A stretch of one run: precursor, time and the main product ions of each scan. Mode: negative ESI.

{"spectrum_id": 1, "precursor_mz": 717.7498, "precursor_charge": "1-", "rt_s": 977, "peakList": {"302.1961": 100, "61.0030": 67, "717.7419": 57, "385.8911": 43}}

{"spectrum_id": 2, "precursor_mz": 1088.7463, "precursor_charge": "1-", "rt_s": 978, "peakList": {"1088.7511": 100, "197.1289": 58, "217.0350": 47, "893.6177": 43, "155.0819": 38, "143.1182": 36, "186.1243": 30, "256.2035": 28, "932.6522": 26, "508.3524": 21, "666.4966": 15, "345.3309": 14, "247.0874": 14, "89.9584": 13, "467.5631": 13, "101.0713": 13, "105.9114": 12}}

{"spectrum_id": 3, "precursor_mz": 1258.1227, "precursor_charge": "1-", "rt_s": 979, "peakList": {"464.2410": 100, "270.0513": 79, "119.9948": 74}}

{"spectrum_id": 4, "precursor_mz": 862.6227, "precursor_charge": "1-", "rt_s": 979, "peakList": {"61.0051": 100, "703.8514": 80, "213.0143": 67, "61.0288": 44, "65.0819": 44, "289.7158": 43}}

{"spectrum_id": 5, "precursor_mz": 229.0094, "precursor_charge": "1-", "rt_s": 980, "peakList": {"229.0094": 100}}

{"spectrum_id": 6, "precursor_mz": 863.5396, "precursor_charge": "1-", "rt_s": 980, "peakList": {"213.0146": 100, "770.4816": 70, "177.9278": 62, "86.9885": 59}}

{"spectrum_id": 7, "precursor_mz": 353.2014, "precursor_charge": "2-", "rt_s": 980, "peakList": {"353.2009": 100, "96.9591": 34, "312.9886": 5, "266.9872": 5, "216.4655": 4, "61.0060": 4, "52.0010": 3, "305.0693": 3, "72.7616": 2, "74.1990": 2, "282.7438": 2, "234.5282": 2, "112.4212": 2, "216.4962": 2, "61.2156": 2}}

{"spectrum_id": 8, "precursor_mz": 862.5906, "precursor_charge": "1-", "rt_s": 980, "peakList": {"218.8270": 100, "213.0145": 78, "151.1304": 32, "139.0019": 31, "288.6853": 31, "66.0245": 28}}

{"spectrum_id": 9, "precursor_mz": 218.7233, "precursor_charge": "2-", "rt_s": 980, "peakList": {"198.9821": 100, "198.9994": 61, "170.9868": 45, "178.9928": 38, "154.9921": 26, "190.9909": 26, "132.9908": 25, "222.2759": 17, "51.7838": 15}}

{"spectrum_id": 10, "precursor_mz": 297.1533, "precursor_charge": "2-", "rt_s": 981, "peakList": {"297.1527": 100, "183.0116": 10, "276.9900": 7, "256.9844": 7, "61.0069": 4, "256.0254": 2, "228.9877": 2, "183.1383": 2, "248.9956": 2, "184.0195": 2, "61.6959": 2, "92.9268": 2, "162.5181": 2, "53.0625": 2, "77.6891": 2, "63.4212": 2}}

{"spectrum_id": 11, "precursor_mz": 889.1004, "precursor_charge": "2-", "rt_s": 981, "peakList": {"227.2009": 100, "199.1698": 39, "774.9966": 35, "652.8924": 35, "528.7855": 25, "125.2963": 25, "272.0417": 24, "429.1474": 23, "472.2130": 22, "155.2340": 22, "150.1592": 21, "205.3275": 20, "223.9443": 18}}

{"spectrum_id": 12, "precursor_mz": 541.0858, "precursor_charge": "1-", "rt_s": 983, "peakList": {"497.0959": 100, "213.0140": 90, "195.0233": 12, "257.0040": 8, "209.9076": 4, "217.1124": 4, "277.2637": 4, "96.9590": 4}}

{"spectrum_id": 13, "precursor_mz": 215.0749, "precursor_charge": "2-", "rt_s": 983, "peakList": {"194.9867": 100, "166.9916": 62, "182.8577": 30, "61.0121": 30, "61.0154": 28, "195.0053": 26, "116.9946": 24, "128.9948": 23, "125.8715": 21, "167.0075": 19, "110.7048": 16, "59.1362": 16, "239.9480": 14, "61.7750": 14, "119.9044": 13}}

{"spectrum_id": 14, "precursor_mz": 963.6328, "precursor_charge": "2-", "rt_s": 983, "peakList": {"215.2948": 100, "210.0171": 79, "227.2020": 56, "302.2357": 25, "225.1859": 17, "1830.4816": 15, "134.4292": 15, "305.1596": 13}}

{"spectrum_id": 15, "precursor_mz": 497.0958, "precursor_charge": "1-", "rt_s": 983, "peakList": {"213.0140": 100, "497.0963": 47, "470.0843": 7, "291.3107": 6}}

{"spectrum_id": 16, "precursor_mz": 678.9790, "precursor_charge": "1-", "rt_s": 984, "peakList": {"166.9917": 100, "678.9788": 17, "314.9860": 15, "61.0168": 5, "61.0138": 4}}

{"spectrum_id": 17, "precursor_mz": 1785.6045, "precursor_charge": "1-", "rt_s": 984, "peakList": {"539.4452": 100, "495.4597": 46, "557.4593": 21, "1340.9608": 21, "182.8607": 16, "444.1410": 16, "271.2269": 15}}

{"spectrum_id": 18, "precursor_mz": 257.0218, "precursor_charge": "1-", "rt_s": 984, "peakList": {"213.0141": 100, "257.0255": 65, "216.9897": 30, "217.9252": 29, "228.9898": 15, "236.9963": 13, "217.9462": 8, "90.0500": 7}}

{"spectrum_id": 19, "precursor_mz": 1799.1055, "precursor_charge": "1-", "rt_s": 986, "peakList": {"158.9243": 100, "302.2322": 91, "1799.0796": 89, "722.1193": 51, "266.2342": 49, "475.8785": 46, "674.4921": 43, "153.5703": 37, "307.7985": 37}}

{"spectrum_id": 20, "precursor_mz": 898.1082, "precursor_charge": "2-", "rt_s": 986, "peakList": {"227.2016": 100, "215.5903": 78, "215.5647": 63, "571.1616": 35, "679.4039": 34, "557.3140": 31, "194.4262": 27, "262.8990": 27, "125.4639": 25, "658.3842": 25, "646.7175": 23}}

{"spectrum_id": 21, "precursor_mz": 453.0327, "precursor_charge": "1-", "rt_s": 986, "peakList": {"453.0339": 100, "213.0143": 46, "143.0103": 22, "302.1922": 15, "112.9846": 14, "239.0102": 9, "113.1457": 8, "96.9589": 7}}

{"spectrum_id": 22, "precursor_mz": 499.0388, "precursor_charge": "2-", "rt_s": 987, "peakList": {"453.0320": 100, "302.2391": 33, "61.0085": 25, "61.0056": 22, "125.0972": 21, "474.5965": 18, "410.0855": 17, "50.0260": 17, "213.0148": 17, "367.6641": 17, "146.5842": 16, "330.0150": 16, "351.6073": 16, "191.9840": 15, "290.7873": 15, "111.7181": 15, "61.3640": 14}}

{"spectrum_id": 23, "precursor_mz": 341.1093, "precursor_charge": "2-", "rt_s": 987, "peakList": {"89.0233": 100, "59.0128": 47, "216.6213": 43, "119.0337": 40, "71.0129": 29, "113.0238": 27, "101.0235": 26, "60.7514": 19, "254.9872": 17, "300.9916": 16, "179.0559": 14, "280.9864": 14, "320.9947": 12, "236.9967": 12, "82.1007": 10, "153.8998": 9, "126.1956": 9, "216.9892": 9, "58.8629": 9, "63.3014": 9}}

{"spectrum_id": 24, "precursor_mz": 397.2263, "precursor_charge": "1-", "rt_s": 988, "peakList": {"397.2265": 100, "96.9588": 25, "302.2296": 10, "290.9844": 7, "376.9928": 5, "339.1960": 5}}

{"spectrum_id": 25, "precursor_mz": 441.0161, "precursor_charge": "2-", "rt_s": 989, "peakList": {"441.0167": 100, "96.9587": 18, "61.0098": 11, "410.5412": 6, "289.7993": 6, "184.7069": 6, "66.7038": 6, "51.8692": 6, "133.9310": 5, "146.9871": 5}}

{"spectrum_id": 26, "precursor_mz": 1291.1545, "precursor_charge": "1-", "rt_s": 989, "peakList": {"217.2076": 100, "123.6122": 33, "381.3741": 25, "104.3275": 23}}

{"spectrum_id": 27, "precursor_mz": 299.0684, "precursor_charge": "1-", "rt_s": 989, "peakList": {"257.0216": 100, "299.0677": 52, "278.9840": 50, "61.0063": 13, "213.0138": 11, "238.9931": 10, "232.9830": 10, "253.2534": 9, "256.9937": 8, "52.9278": 6, "227.9188": 6, "152.1102": 6}}

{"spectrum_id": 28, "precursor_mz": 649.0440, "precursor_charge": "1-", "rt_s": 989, "peakList": {"649.0455": 100, "61.0023": 24, "435.0196": 21, "610.1443": 15, "52.9910": 12}}

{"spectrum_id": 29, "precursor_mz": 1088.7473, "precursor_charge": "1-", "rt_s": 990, "peakList": {"217.0298": 100, "197.1288": 79, "1088.7417": 60, "186.1247": 46, "143.1178": 43, "155.0815": 40, "257.1627": 33, "157.1333": 29, "115.0862": 29, "950.6608": 28, "417.1216": 28, "377.2108": 26, "375.1331": 25}}

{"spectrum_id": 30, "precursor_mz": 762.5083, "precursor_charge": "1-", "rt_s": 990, "peakList": {"302.1909": 100, "61.0123": 62, "61.0092": 49, "287.8680": 31, "439.2078": 31, "118.9905": 30, "563.6381": 29, "395.7476": 29, "83.0251": 27}}

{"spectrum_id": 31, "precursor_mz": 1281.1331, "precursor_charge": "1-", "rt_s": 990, "peakList": {"440.4640": 100, "796.2828": 94, "706.5161": 91, "336.2856": 87, "251.7787": 86, "297.6820": 86, "209.1350": 86, "199.8505": 83}}

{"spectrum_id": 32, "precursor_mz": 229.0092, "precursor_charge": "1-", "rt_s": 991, "peakList": {"229.0091": 100}}

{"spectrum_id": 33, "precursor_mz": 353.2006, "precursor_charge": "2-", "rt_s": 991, "peakList": {"353.1999": 100, "96.9590": 37, "302.2276": 6, "216.4656": 5, "61.0078": 4, "122.9744": 4, "61.0047": 3, "146.6968": 3, "238.2626": 3, "191.1273": 3, "126.3897": 3, "122.7927": 3, "129.9442": 3, "53.6006": 2}}

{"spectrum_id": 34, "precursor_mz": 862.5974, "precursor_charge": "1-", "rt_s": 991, "peakList": {"214.9198": 100, "213.0141": 38, "60.9623": 28, "214.9445": 20, "302.1897": 20, "466.0575": 17, "312.2234": 17, "144.9966": 16, "162.9501": 14}}

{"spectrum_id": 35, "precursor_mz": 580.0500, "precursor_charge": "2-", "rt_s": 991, "peakList": {"580.0494": 100, "367.0371": 9, "218.8397": 9, "60.6591": 8, "218.8203": 8, "451.5075": 6, "140.4681": 6, "191.4660": 5, "124.5260": 5, "173.1633": 5, "52.9478": 5, "56.9212": 5, "104.2161": 5, "57.9561": 5, "50.3487": 5}}

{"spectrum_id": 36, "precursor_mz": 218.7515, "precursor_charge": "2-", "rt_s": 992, "peakList": {"198.9816": 100, "178.9922": 80, "198.9989": 59, "170.9864": 53, "60.6568": 26, "132.9899": 25, "109.6336": 20, "53.3916": 18, "61.7232": 18, "199.0164": 18, "59.4875": 17, "108.0089": 16, "126.6076": 16, "114.7228": 15}}

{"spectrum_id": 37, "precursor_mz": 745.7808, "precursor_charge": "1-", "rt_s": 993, "peakList": {"61.0072": 100, "482.9919": 46, "55.0172": 45, "159.1393": 41, "78.0399": 40}}

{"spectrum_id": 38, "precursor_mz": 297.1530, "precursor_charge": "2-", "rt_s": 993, "peakList": {"297.1530": 100, "183.0108": 9, "276.9865": 8, "256.9844": 5, "217.2318": 4, "217.2076": 4, "228.9880": 3, "184.0186": 2, "256.0257": 2, "144.9636": 2, "131.9464": 2, "64.1874": 2, "183.1388": 2, "97.1537": 2}}

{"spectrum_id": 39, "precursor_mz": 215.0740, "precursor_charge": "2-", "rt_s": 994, "peakList": {"194.9872": 100, "166.9919": 53, "125.8725": 35, "182.8607": 34, "195.0055": 30, "128.9951": 26, "61.0050": 25, "116.9946": 23, "218.9194": 19, "197.1185": 18, "132.8498": 18, "143.6248": 16, "155.0100": 16, "206.9859": 16, "190.4855": 16, "68.7693": 15, "121.4713": 15, "70.9563": 15, "53.1659": 14, "94.7808": 14}}

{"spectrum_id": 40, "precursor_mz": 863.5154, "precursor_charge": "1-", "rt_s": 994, "peakList": {"213.0144": 100, "61.0153": 56, "530.1649": 39, "278.9088": 36, "785.6832": 33, "67.9565": 32}}

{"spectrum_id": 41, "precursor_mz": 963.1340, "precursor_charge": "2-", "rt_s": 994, "peakList": {"227.2016": 100, "210.0168": 85, "849.0212": 44, "1560.6584": 36, "227.9405": 31, "179.7688": 27, "177.4243": 27}}

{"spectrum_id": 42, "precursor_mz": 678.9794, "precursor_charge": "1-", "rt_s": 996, "peakList": {"166.9920": 100, "314.9862": 17, "678.9766": 12, "61.0084": 5}}

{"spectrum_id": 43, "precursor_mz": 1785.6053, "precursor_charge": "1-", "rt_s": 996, "peakList": {"539.4498": 100, "217.9475": 50, "217.9269": 37, "557.4615": 34, "162.0732": 31, "772.2856": 29, "1510.1660": 28, "129.9473": 26, "243.5886": 25, "206.2155": 25}}

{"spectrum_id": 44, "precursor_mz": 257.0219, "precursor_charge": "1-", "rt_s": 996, "peakList": {"213.0143": 100, "216.9905": 22, "217.9196": 21, "239.1664": 11, "236.9972": 11, "228.9878": 10, "115.8406": 7}}

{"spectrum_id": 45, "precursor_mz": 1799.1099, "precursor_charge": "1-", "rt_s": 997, "peakList": {"158.9249": 100, "788.7181": 46, "884.9882": 45, "389.3691": 44, "287.8924": 43, "303.5283": 41, "275.0855": 41, "302.7022": 39, "242.0651": 37}}

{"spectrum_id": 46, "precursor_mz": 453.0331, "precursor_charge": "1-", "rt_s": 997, "peakList": {"453.0342": 100, "213.0140": 51, "143.0103": 23, "302.2390": 15, "61.0073": 13, "112.9843": 9}}

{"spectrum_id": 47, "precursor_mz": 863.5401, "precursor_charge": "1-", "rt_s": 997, "peakList": {"213.0143": 100, "61.0062": 89, "435.0219": 59, "259.9270": 56, "223.0971": 51, "494.9191": 48, "400.2851": 44, "126.1336": 44}}

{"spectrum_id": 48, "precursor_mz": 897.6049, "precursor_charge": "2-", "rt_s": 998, "peakList": {"227.2023": 100, "679.4128": 27, "199.1693": 26, "220.1962": 24, "462.3521": 24, "123.7110": 23}}

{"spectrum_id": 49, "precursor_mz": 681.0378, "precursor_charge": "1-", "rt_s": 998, "peakList": {"681.0369": 100, "61.0034": 97, "441.3145": 51, "172.8961": 45}}

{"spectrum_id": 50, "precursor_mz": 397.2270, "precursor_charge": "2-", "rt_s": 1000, "peakList": {"397.2270": 100, "96.9588": 40, "217.2081": 36, "60.7193": 12, "376.9882": 11, "209.6365": 8, "99.4052": 7}}

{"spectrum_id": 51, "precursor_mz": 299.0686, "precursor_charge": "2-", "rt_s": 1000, "peakList": {"257.0214": 100, "299.0680": 69, "278.9851": 45, "217.2074": 14, "259.0008": 8, "232.9835": 8, "217.1812": 8, "60.7187": 8, "213.0145": 6, "250.9942": 5, "225.8599": 5, "59.0128": 5, "212.2559": 5, "64.4435": 5, "62.7295": 5, "80.8259": 4, "112.4965": 4}}

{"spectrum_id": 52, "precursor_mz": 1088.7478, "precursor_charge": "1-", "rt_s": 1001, "peakList": {"1088.7435": 100, "197.1290": 60, "893.6127": 58, "155.0817": 49, "217.0335": 34, "186.1243": 31, "932.6637": 30, "737.5283": 28, "101.0706": 27, "217.0090": 26, "508.3517": 25, "143.1179": 25, "256.2027": 24, "123.9623": 17, "300.7605": 16}}

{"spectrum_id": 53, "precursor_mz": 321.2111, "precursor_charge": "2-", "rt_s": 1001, "peakList": {"321.2107": 100, "96.9591": 47, "300.9888": 6, "254.9860": 6, "302.1936": 5, "280.9821": 4, "252.9904": 4, "61.0055": 4, "61.0083": 3, "94.1953": 3, "142.5204": 3, "81.7378": 2, "132.1059": 2}}

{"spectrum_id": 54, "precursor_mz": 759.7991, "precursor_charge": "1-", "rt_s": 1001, "peakList": {"61.0058": 100, "715.4063": 55, "211.8706": 47, "271.0741": 47, "86.0270": 45}}

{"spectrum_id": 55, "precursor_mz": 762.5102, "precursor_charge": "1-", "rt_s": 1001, "peakList": {"61.0026": 100, "752.5131": 69, "77.8463": 53, "85.0980": 46}}

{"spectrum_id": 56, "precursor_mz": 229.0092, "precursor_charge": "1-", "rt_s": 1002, "peakList": {"229.0091": 100}}

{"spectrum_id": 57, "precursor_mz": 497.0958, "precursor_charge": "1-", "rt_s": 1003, "peakList": {"213.0141": 100, "497.0962": 55, "61.0060": 12, "195.0233": 11, "171.9831": 10, "257.0049": 9, "61.0089": 8, "63.9341": 7, "192.9316": 7, "70.0214": 7, "111.1381": 6}}

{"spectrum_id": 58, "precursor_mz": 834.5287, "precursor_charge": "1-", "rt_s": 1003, "peakList": {"61.0066": 100, "283.2644": 52, "468.7819": 39, "188.1704": 38, "58.9482": 33}}

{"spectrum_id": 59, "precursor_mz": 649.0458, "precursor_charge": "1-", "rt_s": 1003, "peakList": {"649.0475": 100, "435.0214": 28, "61.0026": 24, "176.1795": 14, "354.4091": 14, "57.0015": 14, "81.9975": 13, "117.9620": 13}}

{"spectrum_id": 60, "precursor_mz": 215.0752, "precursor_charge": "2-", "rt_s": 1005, "peakList": {"194.9873": 100, "166.9920": 68, "128.9948": 36, "218.9202": 35, "195.0056": 26, "125.8723": 23, "153.1282": 19, "60.6558": 19, "218.9412": 18, "82.8215": 17, "115.6862": 16, "143.8612": 16, "52.5599": 15, "50.0798": 14}}

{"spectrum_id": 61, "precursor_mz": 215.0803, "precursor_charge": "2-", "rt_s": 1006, "peakList": {"194.9869": 100, "166.9921": 50, "61.0061": 38, "128.9951": 23, "125.8731": 21, "195.0059": 21, "116.9954": 20, "153.1284": 16, "187.5550": 15, "51.6591": 15, "197.1189": 14, "219.8946": 14, "148.1085": 13, "71.9515": 12, "87.5101": 11}}

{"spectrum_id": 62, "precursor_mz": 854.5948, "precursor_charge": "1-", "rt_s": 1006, "peakList": {"61.0031": 100, "240.9837": 48, "303.2302": 45, "374.0078": 43, "168.0409": 35, "60.0377": 33}}

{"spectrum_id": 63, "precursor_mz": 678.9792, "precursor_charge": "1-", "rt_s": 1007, "peakList": {"166.9918": 100, "314.9871": 18, "678.9772": 11, "61.0162": 6}}

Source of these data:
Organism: Mus musculus
Mass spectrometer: Thermo Q Exactive HF-X Orbitrap
Study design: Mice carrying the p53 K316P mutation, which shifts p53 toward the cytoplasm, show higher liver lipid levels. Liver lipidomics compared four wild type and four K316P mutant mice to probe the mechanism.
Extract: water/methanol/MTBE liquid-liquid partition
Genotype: wild type
Strain: C57BL/6J
Material: liver
Method: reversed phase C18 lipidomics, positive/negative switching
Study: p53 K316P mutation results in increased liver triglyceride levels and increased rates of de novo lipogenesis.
